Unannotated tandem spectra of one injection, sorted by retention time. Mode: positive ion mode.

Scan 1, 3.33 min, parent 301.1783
(133.105 65), (162.136 67), (197.975 71), (220.939 100), (224.124 75), (240.228 91), (258.270 76), (262.142 71), (299.156 98), (299.183 75)

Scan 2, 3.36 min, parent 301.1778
(142.950 50), (155.086 41), (159.124 37), (162.974 41), (179.145 40), (219.134 37), (235.067 43), (255.209 38), (299.184 56), (301.175 100)

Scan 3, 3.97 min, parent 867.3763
(273.140 15), (314.999 7), (437.196 13), (438.195 8), (453.166 100), (454.167 37), (455.176 17), (455.267 9), (456.163 7), (844.721 7)

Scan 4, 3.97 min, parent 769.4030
(158.961 9), (212.068 9), (297.131 9), (355.189 24), (359.240 11), (437.192 100), (437.327 9), (438.196 39), (439.264 10), (517.275 13)

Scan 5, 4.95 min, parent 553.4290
(119.088 15), (135.120 13), (143.086 12), (171.114 14), (185.138 14), (378.280 11), (409.333 13), (483.377 14), (535.413 25), (553.426 100)

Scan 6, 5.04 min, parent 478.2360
(222.939 2), (224.207 3), (390.843 2), (398.875 3), (407.174 3), (415.988 2), (428.202 2), (442.792 2), (476.311 3), (478.233 100)

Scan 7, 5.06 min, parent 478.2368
(312.000 1), (342.859 1), (359.244 1), (442.252 1), (450.231 1), (476.227 1), (476.298 1), (478.233 100)

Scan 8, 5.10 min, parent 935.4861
(478.232 100), (478.323 2), (479.235 37), (480.229 35), (481.232 10), (482.234 3), (640.043 2), (769.168 2), (861.761 2), (867.708 2)

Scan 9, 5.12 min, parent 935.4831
(478.232 100), (479.236 29), (480.230 36), (481.232 7), (482.229 2)

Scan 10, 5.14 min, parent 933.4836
(478.233 100), (479.236 28), (480.230 29), (481.233 6), (482.236 1)

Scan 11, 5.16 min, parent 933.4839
(478.233 100), (479.237 24), (480.231 34), (481.232 8)

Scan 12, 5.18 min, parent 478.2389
(475.223 1), (475.725 2), (476.223 2), (476.720 1), (478.234 100)

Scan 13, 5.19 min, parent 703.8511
(424.222 12), (432.203 16), (438.172 19), (439.171 14), (456.243 18), (475.224 100), (475.724 57), (476.224 46), (476.727 58), (477.218 38)

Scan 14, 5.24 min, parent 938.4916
(203.070 5), (301.190 4), (475.246 4), (478.232 100), (478.320 5), (479.239 39), (480.231 87), (481.233 32), (482.230 10), (623.047 5)

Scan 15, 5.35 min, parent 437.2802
(161.058 6), (202.971 4), (207.166 5), (224.210 5), (302.178 5), (312.897 4), (323.877 5), (372.879 6), (409.208 5), (437.277 100)

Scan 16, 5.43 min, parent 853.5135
(307.792 3), (356.171 3), (398.274 3), (478.231 100), (479.234 24), (480.228 24), (481.234 12), (482.236 3), (590.147 2), (751.698 3)

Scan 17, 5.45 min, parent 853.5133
(348.067 3), (398.265 3), (474.248 3), (478.178 3), (478.231 100), (479.232 23), (480.228 47), (481.229 12), (492.269 2), (771.874 3)

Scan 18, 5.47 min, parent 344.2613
(103.052 10), (119.088 8), (133.041 8), (138.088 8), (175.108 9), (224.207 8), (274.178 13), (313.161 10), (341.166 8), (344.259 100)

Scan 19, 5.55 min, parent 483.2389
(135.085 7), (288.924 8), (319.138 6), (333.137 6), (350.891 7), (461.193 7), (479.232 9), (480.229 100), (480.289 6), (481.234 62)

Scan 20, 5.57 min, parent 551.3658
(251.129 12), (263.131 37), (264.132 11), (281.142 36), (282.146 11), (295.157 57), (313.167 64), (314.172 20), (331.177 38), (551.361 100)

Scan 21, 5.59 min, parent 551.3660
(263.131 35), (264.133 9), (281.142 26), (295.157 49), (296.160 7), (299.152 12), (313.168 47), (314.172 6), (331.178 15), (551.361 100)

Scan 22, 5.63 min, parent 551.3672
(263.131 20), (264.135 5), (281.142 19), (295.158 39), (296.161 6), (299.152 5), (313.168 34), (314.172 6), (331.180 6), (551.363 100)

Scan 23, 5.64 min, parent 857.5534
(301.174 100), (302.177 19), (303.177 4), (478.232 3), (479.237 3), (575.339 2), (579.363 10), (580.359 4), (581.379 2), (857.546 39)

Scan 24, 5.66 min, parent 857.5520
(301.175 100), (302.179 11), (303.182 2), (478.231 2), (480.228 3), (481.234 2), (579.360 15), (580.360 4), (581.363 3), (857.547 29)

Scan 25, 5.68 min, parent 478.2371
(222.031 3), (223.097 3), (279.193 3), (283.125 3), (296.151 2), (319.139 3), (329.222 2), (380.194 3), (478.233 100)

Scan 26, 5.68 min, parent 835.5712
(300.265 1), (301.174 100), (302.177 20), (303.178 3), (572.743 1), (578.181 1), (579.360 72), (579.943 1), (580.363 25), (581.370 3)

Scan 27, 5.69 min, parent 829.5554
(301.173 28), (557.724 4), (569.328 10), (571.335 7), (573.346 100), (574.345 54), (575.343 8), (576.355 4), (579.362 21), (751.503 4)

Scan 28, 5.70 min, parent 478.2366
(279.191 2), (301.169 3), (316.230 2), (328.212 2), (413.196 2), (414.237 2), (427.766 2), (470.732 2), (476.211 3), (478.234 100)

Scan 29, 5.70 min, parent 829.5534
(301.175 43), (505.110 3), (519.344 3), (572.157 3), (572.328 3), (573.043 3), (573.343 100), (574.347 32), (575.350 12), (579.360 14)

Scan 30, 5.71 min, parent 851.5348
(301.172 39), (393.267 10), (398.264 16), (478.232 100), (479.233 16), (480.230 38), (573.340 50), (574.352 15), (580.346 14), (851.524 28)

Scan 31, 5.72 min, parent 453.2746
(128.030 6), (136.072 9), (164.074 11), (198.048 8), (200.046 8), (218.056 10), (263.131 8), (424.224 43), (425.230 8), (453.271 100)

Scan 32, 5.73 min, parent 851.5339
(301.173 33), (363.144 11), (398.266 13), (403.172 9), (478.235 100), (479.230 33), (480.230 33), (481.227 14), (573.336 34), (851.528 19)

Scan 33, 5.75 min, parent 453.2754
(136.078 2), (137.058 2), (198.050 8), (218.056 2), (301.171 3), (331.816 2), (406.212 2), (424.224 15), (425.227 4), (453.271 100)

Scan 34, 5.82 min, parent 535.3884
(124.985 4), (206.071 4), (247.157 5), (249.147 4), (279.192 100), (280.197 20), (301.176 7), (449.248 4), (467.235 4), (535.382 11)

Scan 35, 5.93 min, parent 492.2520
(207.172 5), (288.914 6), (292.134 7), (341.221 7), (351.194 6), (364.085 6), (411.107 6), (479.974 7), (485.225 7), (492.249 100)

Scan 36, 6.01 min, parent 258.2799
(109.101 17), (133.098 38), (147.112 24), (148.113 15), (165.163 30), (189.164 100), (190.167 26), (207.174 55), (208.177 16), (258.279 40)

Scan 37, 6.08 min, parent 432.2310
(121.066 1), (133.105 2), (301.176 2), (304.140 1), (309.271 1), (321.136 1), (371.136 1), (400.275 1), (401.275 1), (432.226 100)

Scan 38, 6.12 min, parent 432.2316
(432.228 100)

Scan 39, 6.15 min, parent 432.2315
(432.227 100)

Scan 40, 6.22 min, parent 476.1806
(366.234 5), (387.290 5), (396.280 6), (424.163 5), (441.270 5), (452.821 5), (458.795 6), (469.159 5), (474.297 6), (476.176 100)

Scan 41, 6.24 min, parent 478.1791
(100.072 8), (107.090 8), (145.104 9), (226.945 8), (285.783 9), (343.173 8), (389.141 8), (476.172 47), (476.240 12), (478.174 100)

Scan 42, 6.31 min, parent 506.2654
(226.951 8), (232.102 7), (284.872 8), (301.167 11), (312.806 8), (349.224 7), (353.118 9), (392.852 8), (504.244 30), (506.259 100)

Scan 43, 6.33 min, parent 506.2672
(226.960 2), (245.816 3), (301.135 2), (307.223 2), (391.223 3), (431.135 2), (438.519 2), (463.167 2), (504.247 10), (506.263 100)

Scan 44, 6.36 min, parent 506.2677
(332.201 1), (392.876 1), (398.839 1), (416.077 1), (445.380 1), (453.282 1), (459.303 1), (478.475 1), (504.250 2), (506.263 100)

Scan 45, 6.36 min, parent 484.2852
(155.030 12), (164.067 12), (172.056 10), (218.056 19), (363.276 10), (452.255 100), (453.259 17), (454.259 18), (455.264 11), (484.286 12)

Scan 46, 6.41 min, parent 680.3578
(135.059 42), (268.092 46), (279.200 53), (353.219 47), (480.225 48), (540.224 43), (548.168 47), (586.794 47), (634.336 45), (680.350 100)

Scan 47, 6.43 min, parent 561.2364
(134.037 11), (187.120 12), (205.119 22), (240.922 12), (245.116 16), (317.168 11), (360.180 14), (424.911 11), (522.364 14), (561.231 100)

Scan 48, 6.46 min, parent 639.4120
(194.937 4), (285.138 3), (301.166 3), (302.175 3), (437.161 4), (468.864 3), (518.795 4), (553.301 9), (596.806 3), (639.406 100)

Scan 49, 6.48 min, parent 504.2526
(172.038 6), (246.963 6), (269.218 6), (301.173 6), (381.181 7), (444.225 10), (447.231 6), (470.160 7), (478.189 6), (504.248 100)

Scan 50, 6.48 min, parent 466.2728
(138.004 7), (233.100 6), (324.097 11), (383.216 6), (397.216 7), (422.808 6), (435.295 6), (463.304 10), (464.305 9), (466.269 100)

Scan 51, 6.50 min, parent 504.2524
(148.075 1), (169.020 2), (171.066 1), (201.059 1), (301.173 2), (398.264 1), (408.250 1), (444.228 2), (445.229 2), (504.249 100)

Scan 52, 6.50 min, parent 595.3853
(244.128 3), (268.976 3), (331.173 3), (347.174 3), (403.108 3), (460.959 3), (479.273 4), (509.275 3), (593.403 3), (595.381 100)

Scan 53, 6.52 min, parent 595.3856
(167.070 3), (170.062 4), (171.065 4), (331.166 3), (337.138 4), (355.658 3), (367.069 3), (392.817 4), (464.230 3), (595.381 100)

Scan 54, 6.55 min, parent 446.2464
(221.119 1), (286.982 1), (301.754 1), (332.212 1), (363.136 1), (381.336 1), (394.264 1), (396.248 1), (444.734 1), (446.243 100)

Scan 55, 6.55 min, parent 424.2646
(168.057 29), (169.041 49), (170.050 27), (171.037 22), (262.117 7), (392.233 100), (393.241 39), (394.232 37), (395.234 12), (424.263 24)

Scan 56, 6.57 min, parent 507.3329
(201.098 5), (243.128 5), (287.153 5), (288.924 4), (360.158 5), (362.155 4), (381.188 9), (504.249 11), (505.242 6), (507.327 100)

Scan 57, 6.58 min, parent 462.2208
(334.152 8), (377.191 15), (391.024 8), (405.717 8), (412.961 10), (413.823 8), (447.862 8), (458.449 8), (459.330 11), (462.215 100)

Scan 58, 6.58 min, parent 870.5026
(446.243 100), (447.246 27), (448.241 39), (449.243 11), (450.245 1)

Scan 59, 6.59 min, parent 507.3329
(127.036 12), (196.984 5), (243.120 7), (287.154 9), (294.184 5), (295.182 5), (343.155 6), (353.151 5), (360.161 12), (507.326 100)

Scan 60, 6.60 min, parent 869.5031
(446.243 100), (447.246 22), (448.241 33), (449.242 7)

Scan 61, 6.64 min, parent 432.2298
(136.011 7), (137.091 7), (159.068 6), (257.130 11), (327.217 7), (344.704 6), (383.277 7), (400.299 7), (430.342 8), (432.226 100)

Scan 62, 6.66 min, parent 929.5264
(436.969 6), (444.232 7), (446.242 100), (447.241 12), (448.239 16), (449.250 7), (506.262 40), (507.267 9), (508.263 16), (509.266 8)

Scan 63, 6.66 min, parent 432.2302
(160.140 5), (226.954 9), (280.189 6), (300.231 6), (332.977 6), (364.149 6), (382.266 9), (383.253 6), (430.311 6), (432.227 100)

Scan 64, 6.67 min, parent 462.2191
(180.030 90), (221.115 92), (226.945 72), (241.105 100), (243.139 96), (337.160 92), (359.180 74), (402.021 72), (416.796 74), (430.243 74)

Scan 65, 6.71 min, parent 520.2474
(150.972 2), (220.193 2), (424.249 2), (433.227 2), (435.240 2), (498.493 1), (507.488 2), (517.372 3), (518.165 1), (520.243 100)

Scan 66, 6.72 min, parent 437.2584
(188.984 7), (195.137 8), (242.931 8), (268.157 7), (282.907 9), (326.900 7), (353.043 9), (371.166 10), (432.984 7), (437.257 100)

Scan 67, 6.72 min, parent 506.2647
(147.113 9), (167.028 8), (198.115 9), (326.246 8), (346.807 9), (360.165 9), (404.820 12), (487.200 10), (504.245 66), (506.258 100)

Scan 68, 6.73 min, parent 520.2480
(147.046 1), (460.218 1), (517.371 1), (518.240 1), (518.372 1), (520.243 100)

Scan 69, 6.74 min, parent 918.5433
(175.960 2), (421.279 30), (422.285 17), (446.241 2), (520.242 100), (520.389 3), (521.244 32), (522.242 40), (523.239 7), (523.825 2)

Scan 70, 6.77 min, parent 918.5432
(262.187 7), (421.282 28), (422.286 14), (423.285 14), (463.055 7), (519.670 7), (520.243 100), (521.243 30), (522.241 42), (644.380 6)

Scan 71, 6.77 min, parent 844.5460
(279.197 5), (301.171 5), (421.279 23), (422.290 7), (446.241 100), (447.245 30), (448.242 27), (449.247 8), (450.250 6), (521.237 5)

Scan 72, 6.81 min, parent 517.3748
(279.194 8), (283.041 10), (311.210 8), (311.923 9), (424.238 9), (447.231 8), (465.990 10), (475.216 8), (482.293 9), (517.372 100)

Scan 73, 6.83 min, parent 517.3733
(198.937 10), (205.206 11), (310.950 11), (349.209 10), (396.146 11), (405.161 10), (424.237 9), (479.356 10), (515.252 9), (517.373 100)

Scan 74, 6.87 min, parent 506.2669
(109.103 4), (226.970 4), (240.892 4), (279.191 4), (304.068 5), (416.314 4), (459.213 4), (504.250 15), (504.350 8), (506.264 100)

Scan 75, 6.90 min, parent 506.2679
(288.921 7), (369.177 8), (382.838 7), (390.902 8), (437.140 9), (438.536 8), (472.301 7), (503.355 7), (504.284 35), (506.265 100)

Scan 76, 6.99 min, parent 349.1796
(147.117 8), (165.087 8), (220.146 8), (244.152 9), (261.154 8), (271.319 8), (333.273 9), (333.665 8), (347.217 17), (349.177 100)

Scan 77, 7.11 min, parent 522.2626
(136.939 4), (301.177 3), (326.915 3), (468.834 4), (471.233 3), (485.559 3), (506.543 3), (519.825 3), (520.244 21), (522.258 100)

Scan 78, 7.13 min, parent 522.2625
(121.099 4), (270.310 3), (360.864 3), (452.046 4), (454.962 3), (458.101 3), (482.455 3), (500.487 3), (520.242 20), (522.258 100)

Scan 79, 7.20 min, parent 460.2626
(133.073 2), (174.056 2), (226.951 2), (231.132 2), (292.062 2), (350.184 2), (434.854 2), (457.283 2), (458.228 2), (460.258 100)

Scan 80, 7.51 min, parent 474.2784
(107.086 6), (135.053 5), (189.014 5), (222.996 5), (223.172 6), (365.203 5), (365.294 6), (416.163 7), (454.190 6), (474.274 100)

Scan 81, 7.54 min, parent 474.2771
(219.214 8), (221.175 16), (248.871 8), (306.861 7), (352.303 10), (361.234 8), (373.191 7), (392.309 13), (393.318 9), (474.272 100)

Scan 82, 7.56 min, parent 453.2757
(130.061 10), (148.075 9), (148.098 7), (236.176 7), (279.194 10), (408.277 7), (422.257 10), (424.266 7), (436.274 7), (453.272 100)

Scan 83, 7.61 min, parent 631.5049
(260.136 7), (262.176 100), (263.182 24), (265.187 7), (288.914 7), (361.227 6), (374.307 10), (392.313 79), (393.320 22), (573.377 7)

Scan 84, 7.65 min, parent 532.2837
(220.933 3), (235.159 3), (240.130 4), (288.928 3), (382.655 4), (403.244 4), (472.259 4), (473.260 6), (530.295 5), (532.278 100)

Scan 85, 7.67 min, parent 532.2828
(148.075 4), (212.942 4), (234.068 5), (243.066 4), (271.995 5), (458.796 4), (472.258 7), (474.262 6), (530.471 4), (532.280 100)

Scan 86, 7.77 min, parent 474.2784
(136.084 1), (240.043 1), (270.175 1), (304.894 1), (307.230 1), (341.240 1), (403.092 1), (465.675 1), (472.244 1), (474.274 100)

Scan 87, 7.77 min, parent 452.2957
(168.056 21), (169.039 53), (170.049 16), (171.041 15), (179.105 8), (420.266 100), (421.269 27), (422.263 31), (423.265 13), (452.289 21)

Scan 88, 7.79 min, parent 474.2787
(474.276 100)

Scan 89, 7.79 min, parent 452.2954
(168.057 27), (169.041 71), (170.049 10), (171.037 18), (186.068 10), (188.064 9), (420.266 100), (421.269 22), (422.262 36), (452.293 20)

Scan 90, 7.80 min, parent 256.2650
(120.092 7), (132.044 6), (140.062 6), (170.052 6), (188.984 6), (197.016 6), (207.032 6), (208.073 6), (224.160 5), (256.264 100)

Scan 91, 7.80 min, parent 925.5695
(149.100 2), (257.730 3), (473.720 2), (474.275 100), (475.125 3), (475.278 23), (476.270 29), (477.274 8), (922.005 11), (923.013 4)

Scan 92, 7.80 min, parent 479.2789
(222.773 2), (250.188 2), (408.211 3), (435.469 2), (437.357 2), (442.119 2), (475.285 2), (476.273 100), (477.275 80), (479.279 3)

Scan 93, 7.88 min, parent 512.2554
(158.959 5), (206.036 5), (213.034 6), (226.951 5), (279.163 6), (353.271 5), (432.189 6), (504.220 7), (509.580 5), (512.252 100)

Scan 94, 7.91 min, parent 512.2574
(133.096 3), (158.961 3), (226.945 4), (232.050 3), (296.209 4), (307.048 3), (400.845 4), (484.777 3), (510.583 3), (512.252 100)

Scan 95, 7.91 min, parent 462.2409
(105.068 5), (143.920 4), (246.965 5), (291.158 5), (298.079 6), (382.187 5), (393.309 5), (460.232 5), (460.262 4), (462.236 100)

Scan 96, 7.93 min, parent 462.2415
(209.113 2), (267.219 2), (331.153 1), (353.262 1), (362.878 1), (367.213 2), (378.329 1), (397.223 2), (460.343 1), (462.237 100)

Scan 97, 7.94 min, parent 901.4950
(226.950 8), (288.916 10), (362.916 7), (363.246 5), (462.237 100), (463.242 36), (464.232 33), (465.239 8), (750.444 6), (802.215 6)

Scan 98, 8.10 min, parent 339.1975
(240.305 10), (257.945 7), (263.125 8), (279.191 16), (292.131 9), (313.174 8), (337.215 10), (337.245 14), (337.281 10), (339.195 100)

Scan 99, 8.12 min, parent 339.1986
(217.124 3), (224.908 2), (226.128 3), (254.247 2), (256.766 3), (279.194 22), (280.189 4), (288.184 3), (302.183 3), (339.197 100)

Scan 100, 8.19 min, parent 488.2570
(132.899 4), (225.049 5), (288.924 7), (302.695 6), (319.228 4), (375.209 4), (391.190 4), (399.986 5), (485.959 6), (488.255 100)

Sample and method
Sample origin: Cyanobacteria
MS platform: maXis
Preparation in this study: Cyanobacterial extracts fractionated in 96-well plates, analyzed by LC-ESI-qToF MS/MS on a maXis instrument.
Sample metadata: method: LC-ESI-qToF MS/MS, maXis
Project: Cyanobacteria
MassIVE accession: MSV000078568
